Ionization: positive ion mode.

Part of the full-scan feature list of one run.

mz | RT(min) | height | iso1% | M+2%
515.151 | 5.55 | 2.4e2 | 33 | -
719.218 | 5.56 | 7.7e2 | 39 | 14
759.213 | 5.56 | 1.6e2 | 43 | -
754.253 | 5.56 | 9.8e1 | - | -
130.968 | 5.60 | 6.7e1 | - | -
719.219 | 5.66 | 1.3e2 | 43 | -
659.195 | 5.66 | 1.1e2 | - | -
801.223 | 5.69 | 3.2e2 | 41 | -
567.173 | 5.71 | 7.5e1 | - | -
128.953 | 5.72 | 5.9e1 | - | -
689.207 | 5.73 | 8.8e2 | 34 | 12
711.196 | 5.74 | 5.9e1 | - | -
229.144 | 5.75 | 8.7e1 | - | -
771.221 | 5.75 | 6.8e1 | 55 | -
411.036 | 5.81 | 3.3e2 | 23 | 9
579.137 | 5.83 | 1.3e2 | 25 | -
557.166 | 5.85 | 2.0e2 | - | -
113.965 | 5.86 | 6.7e1 | - | -
699.196 | 6.05 | 1.0e2 | 40 | -
699.188 | 6.06 | 1.1e2 | 38 | -
689.205 | 6.14 | 1.2e2 | 39 | -
557.168 | 6.24 | 5.8e1 | - | -
689.209 | 6.31 | 6.7e1 | - | -
399.197 | 6.33 | 7.5e1 | 28 | -
873.186 | 6.42 | 1.0e2 | - | -
874.175 | 6.42 | 6.8e1 | - | -
761.229 | 6.43 | 1.3e3 | 38 | 11
557.165 | 6.43 | 5.5e2 | 36 | 9
801.223 | 6.43 | 3.5e2 | 46 | 16
796.268 | 6.43 | 2.0e2 | 42 | -
128.953 | 6.60 | 6.2e1 | - | -
599.302 | 7.01 | 6.4e1 | - | -
331.080 | 7.11 | 4.7e2 | 27 | 4
130.968 | 7.11 | 7.0e1 | - | -
527.155 | 7.13 | 2.5e2 | 35 | 8
364.134 | 7.16 | 1.6e2 | - | -
679.441 | 7.16 | 6.8e1 | - | -
351.212 | 7.17 | 6.0e2 | 23 | -
275.199 | 7.17 | 5.5e2 | 22 | -
293.210 | 7.17 | 3.4e2 | 21 | -
